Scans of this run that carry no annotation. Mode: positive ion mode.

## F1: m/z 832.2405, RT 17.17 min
{114.9859, 20}
{282.9596, 25}
{299.0613, 52}
{327.3627, 30}
{353.1435, 35}
{355.0703, 100}
{377.2398, 31}
{415.6754, 26}
{443.7391, 31}
{514.1568, 30}
{594.2861, 32}
{614.5196, 33}
{667.9485, 29}
{825.8902, 28}

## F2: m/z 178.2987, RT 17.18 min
{51.0142, 11}
{117.0269, 10}
{121.0885, 13}
{134.0963, 100}
{148.0400, 12}
{148.0658, 19}
{148.0710, 28}
{148.0762, 38}
{148.0820, 44}
{148.0874, 28}
{148.0927, 28}
{148.0983, 21}
{148.1029, 11}
{149.1197, 34}

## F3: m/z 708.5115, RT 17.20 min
{174.0699, 6}
{316.7924, 9}
{327.0798, 43}
{345.1539, 7}
{349.4308, 7}
{361.2590, 6}
{383.1432, 21}
{395.4008, 7}
{439.2050, 13}
{495.2684, 51}
{551.3318, 52}
{607.3936, 34}
{619.8895, 7}
{663.4570, 100}

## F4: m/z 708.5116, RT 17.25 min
{327.0797, 26}
{383.1423, 11}
{439.2046, 13}
{448.0052, 7}
{495.2685, 52}
{519.9754, 7}
{521.4786, 8}
{551.3314, 39}
{553.1522, 7}
{607.3934, 37}
{663.4570, 100}
{690.7738, 7}
{701.3077, 7}
{708.5117, 14}

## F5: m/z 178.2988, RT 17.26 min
{77.0762, 13}
{121.0885, 24}
{128.1405, 15}
{134.0963, 100}
{149.1198, 23}

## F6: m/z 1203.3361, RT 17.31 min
{137.0781, 28}
{167.0550, 37}
{204.9034, 31}
{220.0989, 44}
{239.0953, 50}
{290.7614, 40}
{299.0619, 100}
{326.6520, 35}
{335.9415, 44}
{355.0704, 41}
{359.0297, 47}
{511.4307, 47}
{624.5956, 42}
{1125.0863, 46}

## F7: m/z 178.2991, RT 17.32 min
{72.0544, 13}
{124.0720, 18}
{134.0963, 100}
{149.1199, 61}
{163.1356, 24}

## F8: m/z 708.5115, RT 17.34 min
{198.9728, 7}
{239.9875, 7}
{252.0263, 7}
{310.0386, 7}
{327.0799, 45}
{383.1432, 21}
{409.9727, 7}
{439.2052, 13}
{495.2687, 32}
{551.3317, 22}
{607.3948, 32}
{657.5651, 7}
{663.4572, 100}
{708.5152, 8}

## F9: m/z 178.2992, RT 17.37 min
{61.9337, 11}
{68.1017, 13}
{134.0963, 100}
{135.1041, 15}
{146.9785, 12}
{148.0884, 14}
{149.1197, 40}
{157.1101, 13}
{163.1353, 21}

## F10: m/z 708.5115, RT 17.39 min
{104.1062, 7}
{327.0799, 40}
{383.1428, 17}
{439.2044, 10}
{461.8172, 7}
{495.2684, 33}
{551.3315, 21}
{574.8130, 7}
{607.3937, 28}
{620.7020, 7}
{634.9144, 8}
{663.4571, 100}
{676.9294, 7}
{708.5131, 11}

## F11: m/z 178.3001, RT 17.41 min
{121.0885, 15}
{130.8916, 13}
{134.0964, 100}
{135.1041, 18}
{149.1197, 48}

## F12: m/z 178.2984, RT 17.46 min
{107.0730, 13}
{121.0884, 15}
{134.0963, 100}
{148.0624, 17}
{148.0675, 23}
{148.0726, 32}
{148.0777, 54}
{148.0831, 45}
{148.0880, 32}
{148.0932, 27}
{148.0984, 23}
{148.1031, 14}
{149.1198, 41}
{163.1353, 27}

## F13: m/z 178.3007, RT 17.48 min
{78.9917, 16}
{120.8983, 19}
{121.0887, 15}
{134.0962, 100}
{135.8964, 15}
{140.8374, 16}
{148.8906, 14}
{149.1199, 62}
{163.1356, 22}

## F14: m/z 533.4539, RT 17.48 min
{147.9770, 5}
{148.0587, 6}
{148.0645, 8}
{148.0696, 14}
{148.0748, 17}
{148.0805, 22}
{148.0862, 15}
{148.0915, 9}
{148.0971, 9}
{148.1022, 5}
{219.2378, 6}
{386.6685, 5}
{529.2010, 6}
{533.4540, 100}

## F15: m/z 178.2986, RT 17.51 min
{53.0081, 19}
{66.0496, 16}
{68.0672, 21}
{73.9713, 17}
{134.0963, 100}
{149.1197, 53}
{161.8465, 18}
{163.1356, 23}

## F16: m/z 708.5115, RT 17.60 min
{318.7399, 9}
{327.0794, 16}
{383.1421, 21}
{398.1792, 7}
{439.2043, 9}
{495.2689, 47}
{551.3318, 45}
{607.3945, 43}
{663.4569, 100}
{663.4908, 9}
{708.5161, 21}

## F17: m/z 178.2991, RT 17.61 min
{51.0048, 9}
{51.0579, 10}
{77.0112, 11}
{80.9103, 9}
{121.0886, 17}
{121.1637, 11}
{134.0963, 100}
{149.1198, 42}
{163.1357, 13}

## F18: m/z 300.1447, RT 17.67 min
{66.9655, 5}
{93.0572, 7}
{106.0650, 28}
{148.0623, 5}
{148.0678, 10}
{148.0729, 10}
{148.0783, 17}
{148.0839, 18}
{148.0890, 12}
{148.0941, 10}
{148.1000, 5}
{184.8689, 5}
{282.7227, 5}
{300.1445, 100}

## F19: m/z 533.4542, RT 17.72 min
{148.0597, 8}
{148.0650, 16}
{148.0707, 17}
{148.0763, 23}
{148.0824, 25}
{148.0881, 17}
{148.0935, 14}
{148.0990, 9}
{148.1103, 6}
{204.2599, 7}
{237.8758, 6}
{430.4302, 7}
{507.5754, 6}
{533.4542, 100}

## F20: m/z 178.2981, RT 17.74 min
{78.8923, 15}
{116.0420, 14}
{121.0885, 29}
{121.1034, 12}
{134.0963, 100}
{149.1198, 56}
{163.1352, 20}

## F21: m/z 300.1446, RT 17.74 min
{59.0882, 5}
{77.0262, 6}
{93.0572, 6}
{106.0650, 35}
{141.0206, 6}
{148.0825, 24}
{148.1055, 8}
{169.0904, 5}
{180.9844, 5}
{300.1445, 100}

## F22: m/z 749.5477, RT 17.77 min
{148.0587, 9}
{148.0635, 9}
{148.0686, 12}
{148.0739, 14}
{148.0791, 26}
{148.0846, 16}
{148.0899, 15}
{148.0950, 12}
{148.1000, 8}
{296.0332, 7}
{366.4435, 8}
{534.1264, 7}
{578.3242, 8}
{749.5474, 100}

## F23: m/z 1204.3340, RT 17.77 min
{190.9410, 40}
{239.0951, 80}
{289.8438, 40}
{299.0618, 100}
{307.1966, 40}
{355.0700, 69}
{429.0913, 51}
{458.0214, 40}
{639.8972, 43}
{749.0345, 42}
{754.1051, 42}
{764.0992, 40}
{870.3776, 40}
{923.4341, 40}

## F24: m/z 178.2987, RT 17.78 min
{50.0174, 16}
{53.0777, 16}
{82.9882, 15}
{111.8527, 19}
{121.0885, 27}
{134.0964, 100}
{135.1042, 19}
{149.1198, 46}
{163.1355, 23}
{165.8410, 17}

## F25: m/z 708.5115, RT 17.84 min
{182.9068, 10}
{270.1580, 11}
{287.8373, 11}
{293.7941, 9}
{322.1692, 10}
{359.8637, 12}
{439.2029, 11}
{471.1338, 11}
{495.2691, 45}
{551.3314, 37}
{603.6465, 12}
{607.3947, 21}
{663.4573, 100}
{708.5140, 14}

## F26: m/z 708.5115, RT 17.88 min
{99.9793, 4}
{142.1313, 4}
{180.9249, 5}
{288.7964, 5}
{327.0797, 25}
{383.1409, 8}
{439.2051, 10}
{453.8541, 4}
{467.8577, 4}
{495.2686, 32}
{551.3317, 23}
{607.3947, 32}
{663.4570, 100}
{708.5140, 12}

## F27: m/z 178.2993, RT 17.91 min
{66.9741, 9}
{74.0648, 9}
{102.8680, 9}
{105.9740, 11}
{121.0886, 27}
{134.0964, 100}
{149.1198, 30}
{163.1354, 11}

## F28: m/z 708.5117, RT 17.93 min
{97.9856, 10}
{128.0094, 10}
{177.0979, 10}
{260.1909, 12}
{324.7845, 10}
{327.0796, 60}
{365.9860, 12}
{383.1415, 23}
{495.2685, 54}
{551.3309, 46}
{607.3945, 43}
{636.3204, 11}
{663.4570, 100}
{708.5132, 26}

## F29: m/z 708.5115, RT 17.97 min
{106.9587, 5}
{192.8621, 4}
{326.2300, 4}
{327.0797, 35}
{383.1421, 11}
{439.2062, 11}
{471.9502, 4}
{495.2685, 36}
{551.3314, 20}
{607.3939, 41}
{663.4573, 100}
{675.5505, 4}
{708.5165, 13}

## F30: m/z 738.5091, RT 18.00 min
{233.1547, 62}
{322.2055, 27}
{545.4821, 24}
{596.2037, 24}
{635.0181, 28}
{665.4581, 44}
{690.6263, 21}
{693.4496, 32}
{738.5120, 100}

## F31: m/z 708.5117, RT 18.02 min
{230.8732, 4}
{234.2699, 4}
{315.8550, 4}
{327.0798, 38}
{383.1429, 16}
{439.2056, 11}
{495.2686, 54}
{548.3092, 4}
{551.3315, 38}
{565.6088, 4}
{581.3804, 4}
{607.3939, 42}
{663.4572, 100}
{708.5157, 12}

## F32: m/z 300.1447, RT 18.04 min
{71.9468, 7}
{106.0651, 31}
{148.0653, 11}
{148.0701, 15}
{148.0750, 18}
{148.0803, 30}
{148.0856, 21}
{148.0905, 17}
{148.0956, 14}
{148.1007, 10}
{205.8575, 8}
{241.1018, 7}
{266.1603, 8}
{300.1447, 100}

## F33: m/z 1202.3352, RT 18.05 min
{148.0797, 71}
{205.0098, 45}
{231.9036, 38}
{298.1540, 52}
{299.0614, 63}
{311.9103, 58}
{355.0694, 100}
{358.3179, 39}
{374.6766, 42}
{376.8347, 45}
{429.0883, 77}
{485.6679, 48}
{624.5664, 52}
{764.6122, 45}

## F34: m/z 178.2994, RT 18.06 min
{50.9590, 15}
{54.9057, 15}
{56.0686, 11}
{66.0479, 11}
{117.9988, 14}
{121.0887, 20}
{134.0963, 100}
{144.9825, 13}
{149.1197, 45}

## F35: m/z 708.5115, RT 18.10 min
{141.8575, 3}
{154.1937, 3}
{309.3035, 3}
{317.2776, 3}
{327.0799, 24}
{383.1430, 14}
{439.2061, 15}
{454.3233, 3}
{495.2686, 66}
{551.3317, 51}
{607.3950, 40}
{663.4572, 100}
{683.5492, 3}
{708.5154, 13}

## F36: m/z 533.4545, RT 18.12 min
{94.9382, 6}
{154.0118, 7}
{209.1980, 6}
{216.1329, 6}
{254.0527, 6}
{533.4541, 100}

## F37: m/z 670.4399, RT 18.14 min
{116.8434, 18}
{121.0314, 17}
{154.8903, 20}
{200.1776, 18}
{211.0833, 17}
{214.8246, 17}
{345.0689, 20}
{457.1943, 24}
{513.2557, 100}
{536.3923, 17}
{551.5387, 18}
{569.3196, 49}
{625.3823, 72}
{668.3187, 18}

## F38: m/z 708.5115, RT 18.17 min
{151.0710, 3}
{327.0798, 47}
{377.9435, 3}
{383.1428, 30}
{412.1675, 4}
{439.2057, 18}
{495.2686, 61}
{538.8185, 4}
{551.3317, 51}
{561.4614, 4}
{589.6631, 4}
{607.3945, 40}
{663.4572, 100}
{708.5167, 13}

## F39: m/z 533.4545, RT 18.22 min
{148.0596, 7}
{148.0645, 10}
{148.0695, 14}
{148.0744, 16}
{148.0799, 23}
{148.0854, 19}
{148.0907, 16}
{148.0957, 11}
{148.1004, 8}
{190.1145, 6}
{224.0930, 6}
{233.0788, 7}
{303.7768, 6}
{533.4542, 100}

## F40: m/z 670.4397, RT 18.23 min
{94.1142, 45}
{96.8639, 38}
{139.9216, 37}
{162.1356, 42}
{195.0237, 38}
{211.2486, 37}
{402.8947, 37}
{487.1879, 38}
{513.2571, 85}
{617.9855, 45}
{625.3815, 100}
{627.2816, 39}
{629.3760, 49}
{667.1456, 41}

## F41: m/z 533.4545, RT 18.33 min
{102.0546, 5}
{148.0777, 25}
{149.8556, 5}
{232.1432, 6}
{241.2640, 5}
{286.3082, 5}
{347.4150, 5}
{533.4543, 100}

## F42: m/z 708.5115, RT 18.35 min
{198.0023, 3}
{327.0800, 35}
{338.2601, 3}
{383.1429, 23}
{439.2058, 17}
{495.2687, 94}
{501.3873, 3}
{551.3317, 62}
{601.4924, 3}
{607.3945, 50}
{614.0224, 4}
{648.2448, 3}
{663.4571, 100}
{708.5151, 9}

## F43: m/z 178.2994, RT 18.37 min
{57.9928, 9}
{92.1290, 9}
{121.0885, 19}
{122.1225, 11}
{134.0964, 100}
{149.1198, 29}
{163.1352, 16}

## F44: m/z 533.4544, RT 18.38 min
{92.0827, 5}
{124.9314, 6}
{146.0512, 6}
{245.0178, 6}
{382.9744, 6}
{491.2233, 6}
{533.4540, 100}

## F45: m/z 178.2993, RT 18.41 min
{63.9765, 11}
{121.0884, 17}
{134.0963, 100}
{139.8327, 11}
{149.1198, 40}
{161.1725, 11}

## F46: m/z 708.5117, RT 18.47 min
{251.0472, 3}
{327.0784, 29}
{372.1321, 3}
{383.1414, 23}
{439.2035, 14}
{495.2663, 45}
{508.5161, 3}
{551.3289, 30}
{581.9335, 3}
{607.3916, 27}
{661.6935, 3}
{663.4536, 100}
{663.4963, 4}
{708.5125, 7}

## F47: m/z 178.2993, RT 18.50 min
{56.0678, 9}
{96.8783, 9}
{121.0885, 20}
{121.9747, 9}
{134.0964, 100}
{136.0462, 9}
{149.1198, 37}
{149.1454, 9}
{163.1356, 16}

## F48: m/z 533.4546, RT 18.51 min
{125.0774, 5}
{148.0819, 26}
{148.1090, 7}
{279.0050, 6}
{295.0319, 6}
{363.3089, 6}
{420.7526, 5}
{533.4541, 100}

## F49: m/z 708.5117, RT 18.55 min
{171.8277, 4}
{198.0152, 4}
{327.0797, 20}
{383.1429, 10}
{439.2059, 15}
{495.2685, 71}
{551.3315, 61}
{607.3938, 30}
{615.6105, 4}
{639.9589, 6}
{663.4570, 100}
{665.3989, 4}
{682.4633, 4}
{708.5145, 12}

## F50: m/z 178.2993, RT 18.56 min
{91.1249, 12}
{121.0887, 30}
{134.0963, 100}
{149.1198, 51}
{163.0803, 12}
{163.1357, 23}

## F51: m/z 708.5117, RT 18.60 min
{102.1282, 17}
{288.2254, 5}
{327.0799, 44}
{383.1428, 25}
{437.1805, 4}
{439.2056, 17}
{474.3772, 5}
{495.2687, 73}
{530.8219, 5}
{551.3316, 55}
{607.3946, 39}
{621.9864, 5}
{663.4572, 100}
{708.5159, 15}

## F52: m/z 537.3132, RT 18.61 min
{148.0574, 6}
{148.0683, 9}
{148.0736, 9}
{148.0789, 14}
{148.0844, 10}
{148.0896, 9}
{148.0950, 7}
{148.0999, 5}
{281.2954, 7}
{282.2789, 16}
{327.0780, 23}
{397.1566, 23}
{467.2348, 35}
{537.3128, 100}

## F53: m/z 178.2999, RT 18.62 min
{121.0884, 19}
{134.0963, 100}
{148.0438, 15}
{148.0589, 16}
{148.0639, 22}
{148.0695, 24}
{148.0741, 34}
{148.0796, 60}
{148.0850, 48}
{148.0901, 32}
{148.0954, 32}
{148.1004, 14}
{149.1198, 39}
{163.1354, 24}

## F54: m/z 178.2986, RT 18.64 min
{108.9401, 13}
{121.0885, 21}
{134.0963, 100}
{148.0677, 37}
{148.0787, 57}
{149.1198, 33}
{163.1354, 23}

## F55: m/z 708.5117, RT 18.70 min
{232.9210, 4}
{262.7494, 4}
{327.0798, 28}
{383.1425, 13}
{412.7361, 5}
{439.2035, 8}
{493.5947, 4}
{495.2686, 37}
{551.3315, 24}
{607.3947, 36}
{663.4572, 100}
{666.3759, 4}
{700.4850, 4}
{708.5143, 15}

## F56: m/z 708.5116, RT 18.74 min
{279.1119, 8}
{327.0797, 30}
{383.1419, 15}
{439.2044, 15}
{495.2686, 81}
{508.8864, 8}
{544.3527, 7}
{546.3967, 8}
{551.3314, 50}
{607.3940, 50}
{663.4568, 100}
{676.1111, 7}
{680.3167, 8}
{708.5144, 13}

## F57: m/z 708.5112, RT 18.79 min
{120.0716, 5}
{222.0653, 6}
{327.0797, 30}
{383.1415, 7}
{412.8245, 6}
{439.2060, 20}
{472.3028, 6}
{495.2685, 56}
{519.1859, 5}
{551.3318, 31}
{607.3939, 41}
{663.4571, 100}
{677.5765, 7}
{708.5140, 17}

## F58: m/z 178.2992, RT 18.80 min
{69.8781, 14}
{71.9034, 14}
{90.0177, 13}
{121.0883, 16}
{134.0964, 100}
{145.0886, 19}
{149.1197, 33}

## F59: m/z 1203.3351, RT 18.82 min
{167.0552, 58}
{176.1577, 39}
{225.0428, 64}
{237.9529, 40}
{251.2039, 40}
{299.0616, 100}
{350.0297, 38}
{355.0696, 95}
{359.0284, 59}
{361.0288, 41}
{429.0892, 85}
{535.5757, 38}
{666.0898, 44}
{977.0652, 42}

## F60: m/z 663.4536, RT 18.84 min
{147.0998, 7}
{251.0469, 7}
{327.0780, 75}
{341.0624, 7}
{383.1407, 17}
{417.8596, 8}
{439.2032, 28}
{495.2658, 100}
{499.9286, 7}
{500.0748, 7}
{551.3289, 48}
{600.0049, 8}
{607.3911, 84}
{663.4534, 67}

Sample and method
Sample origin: Escherichia coli
Instrument: Orbitrap Fusion Lumos
Preparation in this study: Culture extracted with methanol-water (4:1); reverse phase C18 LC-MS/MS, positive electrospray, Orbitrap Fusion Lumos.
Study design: Escherichia coli BL21(DE3) expressing a Bifidobacterium bile salt hydrolase is grown overnight with bile acids. Two sets were tested: unconjugated cholic and deoxycholic acid (CD) and conjugated taurocholic and glycocholic acid (TG). Untreated cultures and medium-only controls are included.
Method: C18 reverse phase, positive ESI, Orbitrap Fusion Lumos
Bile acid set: unconjugated (CD)
Material: bacterial culture
Treatment: cholic acid and deoxycholic acid
Extract: methanol-water (4:1)
Strain: BL21(DE3)
Genotype: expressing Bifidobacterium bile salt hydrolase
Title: Bile salt hydrolase (BSH) recombinant Escherichia coli treated with Cholic acid / Deoxycholic acid, and Taurocholic acid / Glyocholic acid
Accession: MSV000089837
